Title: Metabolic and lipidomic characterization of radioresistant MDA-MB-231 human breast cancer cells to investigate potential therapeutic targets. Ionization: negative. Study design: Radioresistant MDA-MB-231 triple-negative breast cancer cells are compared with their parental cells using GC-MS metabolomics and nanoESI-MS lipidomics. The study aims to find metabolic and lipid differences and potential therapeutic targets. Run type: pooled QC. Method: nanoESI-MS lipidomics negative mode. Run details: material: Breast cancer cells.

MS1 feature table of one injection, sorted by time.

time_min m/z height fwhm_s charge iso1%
0.63 774.5 3.4e3 5 - -
0.63 1012.5 3.4e3 6 1 81
0.63 1040.3 3.3e3 3 - -
0.63 1086.8 3.1e3 2 - -
0.63 863.7 6.2e3 3 - -
0.63 718.6 5.4e3 6 - -
0.63 508.5 4.6e3 3 - -
0.63 591.2 3.7e3 4 - -
0.63 1038.5 3.2e3 10 - -
0.63 808.8 5.0e3 3 - -
0.63 1061.6 4.1e3 4 - -
0.63 776.5 3.4e3 9 - -
0.63 748.6 7.0e3 5 - -
0.63 641.9 3.5e3 3 - -
0.63 820.7 2.9e3 5 - -
0.63 633.7 2.9e3 1 - -
0.63 605.1 2.8e3 7 - -
0.64 592.1 6.4e3 4 - -
0.64 568.1 6.3e3 7 - -
0.64 582.2 6.0e3 9 - -
0.64 606.7 5.3e3 7 - -
0.64 533.3 4.0e3 8 - -
0.64 833.8 3.5e3 2 - -
0.64 1065.0 3.4e3 4 - -
0.64 722.6 3.2e3 3 - -
0.64 595.1 6.2e3 6 - -
0.64 618.1 4.3e3 6 - -
0.64 832.2 4.0e3 1 - -
0.64 749.6 4.0e3 4 - -
0.64 633.1 3.7e3 3 - -
0.64 811.4 2.8e3 8 - -
0.64 807.7 7.5e3 10 - -
0.64 592.2 6.7e3 8 - -
0.64 615.5 5.3e3 6 - -
0.64 761.9 5.2e3 6 - -
0.64 616.5 4.9e3 1 - -
0.64 719.6 4.1e3 2 - -
0.64 579.0 3.4e3 3 - -
0.64 864.6 3.3e3 3 - -
0.64 810.1 3.2e3 1 - -
0.64 590.2 5.6e3 5 - -
0.64 566.9 4.9e3 4 - -
0.64 861.7 4.9e3 5 1 57
0.64 789.8 4.6e3 2 - -
0.64 1088.4 3.1e3 18 - -
0.64 750.4 2.9e3 2 1 76
0.64 716.5 2.8e3 6 - -
0.65 836.6 4.3e3 7 - -
0.65 833.2 3.0e3 6 - -
0.65 532.8 2.8e3 1 - -
0.65 1068.1 2.8e3 2 - -
0.65 576.2 4.9e3 9 - -
0.65 819.5 4.2e3 7 - -
0.65 1063.5 4.0e3 12 1 91
0.65 806.4 3.9e3 9 - -
0.65 1064.0 3.5e3 4 - -
0.65 721.5 3.5e3 5 - -
0.65 1088.5 2.8e3 6 - -
0.65 538.1 6.9e3 10 - -
0.65 560.1 5.4e3 8 - -
0.65 592.3 5.0e3 1 - -
0.65 810.0 4.1e3 6 - -
0.65 790.0 3.7e3 4 - -
0.65 623.9 3.0e3 5 - -
0.65 509.9 2.9e3 4 - -
0.65 890.6 2.8e3 4 - -
0.65 511.1 5.6e3 10 - -
0.65 776.8 3.2e3 3 - -
0.65 576.6 3.0e3 3 - -
0.65 818.0 2.8e3 2 - -
0.66 580.2 5.1e3 10 - -
0.66 613.9 4.1e3 2 - -
0.66 758.3 5.9e3 11 - -
0.66 790.6 5.7e3 2 - -
0.66 766.5 3.0e3 3 - -
0.66 862.6 3.0e3 6 - -
0.66 540.1 4.8e3 7 - -
0.66 567.4 4.3e3 2 - -
0.66 556.3 3.7e3 2 - -
0.66 510.2 3.6e3 6 - -
0.66 758.5 5.0e3 14 - -
0.66 776.6 3.5e3 9 - -
0.66 567.2 5.8e3 5 - -
0.66 509.4 4.9e3 1 - -
0.66 590.4 4.4e3 2 - -
0.66 1042.6 3.7e3 3 - -
0.66 593.0 3.4e3 5 - -
0.67 785.2 6.7e3 1 - -
0.67 595.8 4.4e3 2 - -
0.67 642.1 3.6e3 11 - -
0.67 1085.3 3.0e3 5 - -
0.67 759.3 6.6e3 5 - -
0.67 510.6 3.5e3 1 - -
0.67 750.5 3.5e3 4 - -
0.67 578.1 6.7e3 12 - -
0.67 588.1 6.5e3 6 - -
0.67 818.1 4.0e3 1 - -
0.67 600.0 3.4e3 4 - -
0.67 789.5 7.1e3 11 - -
0.67 805.6 4.8e3 4 - -
0.67 558.3 4.5e3 2 - -
0.67 1036.5 3.5e3 4 - -
0.67 550.8 3.3e3 2 - -
0.67 837.5 2.9e3 4 - -
0.67 583.8 6.6e3 1 - -
0.67 511.3 4.6e3 1 - -
0.67 557.3 4.1e3 4 - -
0.67 863.4 3.6e3 1 - -
0.67 792.5 3.5e3 6 - -
0.67 621.9 2.9e3 9 - -
0.68 611.1 7.0e3 10 - -
0.68 761.5 7.0e3 6 - -
0.68 833.5 4.0e3 7 - -
0.68 766.5 2.9e3 5 - -
0.68 576.0 4.7e3 19 - -
0.68 750.6 3.9e3 5 - -
0.68 1063.7 2.9e3 1 - -
0.68 607.0 5.9e3 5 - -
0.68 805.4 4.2e3 4 - -
0.68 626.1 4.2e3 9 - -
0.68 832.3 3.6e3 9 - -
0.68 549.1 3.4e3 5 - -
0.68 634.9 3.2e3 4 1 58
0.68 624.1 2.8e3 15 - -
0.68 582.7 6.9e3 3 - -
0.68 831.6 4.6e3 5 - -
0.68 819.5 4.1e3 2 1 77
0.68 844.3 3.3e3 9 - -
0.68 569.2 3.1e3 7 - -
0.68 614.5 3.1e3 3 - -
0.69 509.1 6.6e3 10 - -
0.69 863.6 6.6e3 4 - -
0.69 1066.6 4.4e3 8 - -
0.69 888.6 4.2e3 6 - -
0.69 508.5 4.0e3 4 - -
0.69 557.5 3.9e3 2 - -
0.69 722.5 3.7e3 6 - -
0.69 1036.9 3.1e3 7 - -
0.69 693.6 3.1e3 7 - -
0.69 811.0 3.0e3 2 - -
0.69 640.4 2.9e3 7 - -
0.69 751.5 2.8e3 6 - -
0.69 595.1 6.7e3 6 - -
0.69 558.3 5.7e3 2 - -
0.69 615.7 4.9e3 1 - -
0.69 567.7 4.1e3 2 - -
0.69 600.1 4.0e3 15 - -
0.69 775.6 3.8e3 11 - -
0.69 887.0 2.8e3 1 - -
0.69 784.1 4.9e3 7 - -
0.69 593.4 3.9e3 2 - -
0.69 557.9 3.8e3 6 - -
0.69 567.1 5.5e3 8 - -
0.69 617.0 4.3e3 8 - -
0.69 640.0 3.5e3 14 - -
0.69 818.4 6.9e3 8 - -
0.69 616.4 5.2e3 2 - -
0.69 592.1 5.1e3 4 - -
0.69 577.2 3.6e3 9 - -
0.69 718.9 3.4e3 2 - -
0.69 533.3 3.3e3 11 - -
0.69 746.5 3.0e3 8 - -
0.70 550.1 5.2e3 10 - -
0.70 560.1 6.4e3 7 - -
0.70 759.5 5.7e3 3 - -
0.70 589.8 4.6e3 3 - -
0.70 579.2 3.7e3 9 - -
0.70 533.8 3.4e3 3 - -
0.70 618.3 3.0e3 2 - -
0.70 1060.7 2.9e3 3 - -
0.70 866.5 2.8e3 3 - -
0.70 718.6 6.9e3 10 - -
0.70 613.9 4.7e3 16 - -
0.70 632.8 4.3e3 12 - -
0.70 593.2 4.0e3 9 - -
0.70 805.1 3.3e3 1 - -
0.70 764.5 2.9e3 7 - -
0.70 773.5 2.8e3 7 - -
0.70 592.1 6.3e3 5 - -
0.70 590.1 4.9e3 2 - -
0.70 1040.6 4.7e3 10 - -
0.70 588.9 4.5e3 12 - -
0.70 591.1 4.3e3 11 - -
0.70 633.3 3.7e3 4 - -
0.70 533.4 3.6e3 1 - -
0.70 565.7 7.5e3 2 - -
0.70 612.3 5.7e3 2 - -
0.70 566.8 5.4e3 4 - -
0.70 809.0 5.0e3 6 - -
0.70 569.2 4.0e3 7 - -
0.70 861.6 4.0e3 6 - -
0.70 810.5 3.9e3 7 - -
0.70 749.5 3.3e3 3 - -
0.70 791.4 3.2e3 5 - -
0.70 861.8 3.1e3 4 - -
0.71 785.2 7.3e3 3 - -
0.71 614.1 4.6e3 12 - -
0.71 762.3 4.3e3 5 - -
0.71 836.3 3.7e3 7 1 75
0.71 819.2 3.6e3 5 - -
0.71 831.6 3.5e3 5 - -
0.71 792.4 3.4e3 7 1 63
0.71 510.4 3.3e3 1 - -
0.71 1037.2 3.1e3 12 - -
0.71 636.5 3.0e3 2 - -
0.71 835.6 5.0e3 9 - -
0.71 783.9 4.7e3 7 1 74
0.71 1041.7 4.1e3 7 - -
0.71 719.5 4.1e3 4 - -
0.71 591.3 3.0e3 1 - -
0.71 608.4 7.4e3 11 - -
0.71 534.4 6.3e3 1 - -
0.71 510.9 5.4e3 12 - -
0.71 883.6 3.2e3 10 1 58
0.71 716.6 2.8e3 2 - -
0.71 631.0 3.8e3 15 - -
0.71 745.6 2.8e3 12 - -
0.72 834.3 5.2e3 10 - -
0.72 590.5 4.6e3 2 - -
0.72 718.3 3.7e3 1 - -
0.72 820.7 2.9e3 1 - -
0.72 1037.7 2.8e3 4 1 104
0.72 597.5 2.8e3 1 - -
0.72 568.2 7.6e3 7 - -
0.72 887.8 6.3e3 4 1 72
0.72 580.2 5.3e3 8 - -
0.72 567.4 4.5e3 1 - -
0.72 595.7 4.5e3 1 - -
0.72 598.1 4.0e3 11 - -
0.72 642.0 3.5e3 4 - -
0.72 1060.0 2.8e3 6 - -
0.72 1039.4 4.0e3 10 - -
0.72 1039.6 3.4e3 6 - -
0.72 844.5 3.3e3 4 - -
0.72 648.2 2.8e3 5 - -
0.72 558.5 6.9e3 3 - -
0.72 607.0 6.6e3 13 - -
0.72 535.7 6.1e3 1 - -
0.72 612.9 5.9e3 19 - -
0.72 583.6 5.8e3 1 - -
0.72 808.5 5.4e3 7 - -
0.72 1040.6 4.4e3 9 - -
0.72 761.9 4.1e3 2 - -
0.72 1067.2 3.5e3 5 - -
0.72 599.4 3.3e3 3 - -
0.72 599.1 3.3e3 6 - -
0.72 509.1 7.1e3 9 - -
0.72 552.2 4.5e3 11 - -
0.72 615.1 4.3e3 16 - -
0.72 560.4 4.1e3 2 - -
0.72 617.0 3.8e3 3 - -
0.72 1067.6 3.8e3 9 - -
0.73 719.6 4.3e3 6 - -
0.73 539.5 6.1e3 3 1 41
0.73 539.2 6.1e3 2 1 42
0.73 593.3 5.0e3 5 - -
0.73 774.6 4.3e3 8 - -
0.73 540.2 3.8e3 3 - -
0.73 640.3 3.3e3 3 - -
0.73 774.2 3.2e3 4 - -
0.73 550.8 3.0e3 9 - -
0.73 612.8 5.5e3 8 - -
0.73 508.5 3.6e3 2 - -
0.73 620.2 3.2e3 4 - -
0.73 630.3 3.0e3 3 - -
0.73 512.1 3.0e3 5 - -
0.73 1038.8 3.0e3 5 - -
0.73 761.2 7.3e3 18 - -
0.73 818.5 5.9e3 5 - -
0.73 863.8 5.1e3 1 - -
0.73 748.8 4.9e3 2 - -
0.73 633.0 3.7e3 6 - -
0.73 1042.6 2.8e3 3 - -
0.73 807.5 7.5e3 11 - -
0.73 582.5 7.4e3 5 - -
0.73 718.7 5.7e3 1 - -
0.73 534.4 4.6e3 1 - -
0.73 540.1 4.2e3 10 - -
0.73 534.2 4.2e3 4 - -
0.73 597.2 4.1e3 8 - -
0.73 589.8 4.1e3 5 - -
0.74 789.1 5.8e3 2 - -
0.74 836.5 4.3e3 7 - -
0.74 605.8 3.4e3 3 - -
0.74 832.7 3.0e3 14 - -
0.74 553.3 2.9e3 3 - -
0.74 759.6 6.7e3 3 - -
0.74 589.0 4.7e3 10 - -
0.74 1064.5 4.5e3 3 - -
0.74 558.1 4.2e3 2 - -
0.74 556.4 4.0e3 4 - -
0.74 804.4 2.8e3 4 - -
0.74 588.1 5.5e3 6 - -
0.74 806.8 5.3e3 9 - -
0.74 557.0 5.3e3 6 - -
0.74 1042.3 3.8e3 4 - -
0.74 1014.5 3.8e3 9 1 57
0.74 816.5 3.5e3 3 - -
0.74 819.7 3.5e3 1 - -
0.74 746.5 2.9e3 11 - -
0.74 774.7 2.8e3 1 - -
0.74 626.4 2.8e3 5 - -
0.74 838.5 2.8e3 10 - -
0.74 608.6 7.1e3 5 - -
0.74 761.2 6.9e3 12 1 50
0.74 592.2 6.3e3 8 1 55
0.74 615.4 4.9e3 8 - -
0.74 551.2 4.2e3 6 - -
0.74 556.1 2.9e3 2 - -
0.74 590.1 5.0e3 4 - -
0.74 1066.3 3.8e3 12 - -
0.74 633.1 3.2e3 1 - -
0.74 549.3 3.0e3 4 - -
0.75 616.0 6.6e3 8 - -
0.75 578.0 6.2e3 6 - -
0.75 595.8 4.6e3 2 - -
0.75 831.7 3.8e3 7 - -
0.75 750.6 3.6e3 5 - -
0.75 804.6 3.6e3 2 - -
0.75 606.4 3.3e3 3 - -
0.75 1064.3 3.3e3 16 - -
0.75 624.3 3.3e3 9 - -
0.75 766.5 3.2e3 7 - -
0.75 1042.5 2.9e3 12 - -
0.75 598.2 4.1e3 11 - -
0.75 886.2 3.8e3 3 - -
0.75 618.1 3.4e3 8 - -
0.75 883.6 3.4e3 8 - -
0.75 751.6 3.2e3 11 - -
0.75 1062.7 2.9e3 15 - -
0.75 1059.3 2.8e3 13 - -
0.75 886.7 7.1e3 2 - -
0.75 863.6 5.8e3 6 1 67
0.75 759.2 5.6e3 5 - -
0.75 626.7 3.7e3 1 - -
0.75 810.2 3.4e3 2 - -
0.75 638.0 3.2e3 3 1 57
0.75 512.1 2.9e3 6 - -
0.75 548.3 2.8e3 7 - -
0.75 819.5 5.3e3 4 1 62
0.75 888.8 3.7e3 1 1 89
0.76 588.3 5.1e3 2 - -
0.76 632.3 4.1e3 13 - -
0.76 722.5 3.1e3 2 - -
0.76 831.2 3.1e3 10 - -
0.76 816.3 3.0e3 13 - -
0.76 1058.3 2.9e3 8 - -
0.76 591.5 2.9e3 2 - -
0.76 567.9 4.6e3 1 - -
0.76 775.7 4.4e3 1 - -
0.76 569.1 4.2e3 2 - -
0.76 844.4 3.7e3 3 1 72
0.76 617.1 3.4e3 1 - -
0.76 1089.9 3.2e3 2 1 82
0.76 595.2 7.3e3 6 - -
0.76 834.8 4.1e3 4 - -
0.76 805.5 4.0e3 8 - -
0.76 721.6 3.3e3 1 - -
0.76 579.6 3.2e3 3 - -
0.76 745.6 3.2e3 5 - -
0.76 773.5 2.8e3 10 - -
0.76 761.5 7.0e3 3 - -
0.76 784.3 5.0e3 14 - -
0.76 749.6 3.5e3 2 - -
0.76 1014.7 3.1e3 3 - -
0.76 865.7 2.9e3 1 - -
0.76 766.5 3.0e3 8 - -
0.77 583.0 7.5e3 15 - -
0.77 607.2 6.0e3 7 - -
0.77 819.4 4.1e3 7 - -
0.77 593.5 6.0e3 2 - -
0.77 579.0 3.6e3 12 - -
0.77 718.3 3.3e3 1 - -
0.77 761.8 4.9e3 5 - -
0.77 784.8 4.6e3 2 - -
0.77 806.3 3.9e3 9 - -
0.77 790.0 3.6e3 2 - -
0.77 864.6 3.3e3 4 - -
0.77 1062.6 3.3e3 6 - -
0.77 620.0 3.1e3 1 - -
0.77 639.1 3.0e3 6 - -
0.77 1012.6 2.8e3 1 - -
0.77 509.3 5.7e3 4 - -
0.77 567.2 5.4e3 3 - -
0.77 791.5 3.7e3 3 - -
0.77 626.1 3.5e3 14 - -
0.77 721.5 3.4e3 11 - -
0.77 642.2 3.1e3 7 - -
0.77 833.6 4.9e3 6 - -
0.77 861.5 4.2e3 6 - -
0.77 613.5 3.8e3 8 - -
0.77 861.7 3.8e3 2 - -
0.78 616.1 7.1e3 5 - -
0.78 611.3 6.5e3 4 - -
0.78 507.0 3.2e3 4 - -
0.78 551.6 2.9e3 3 - -
0.78 568.2 6.8e3 7 1 51
0.78 835.7 6.0e3 3 - -
0.78 640.1 3.7e3 4 - -
0.78 510.1 3.3e3 7 - -
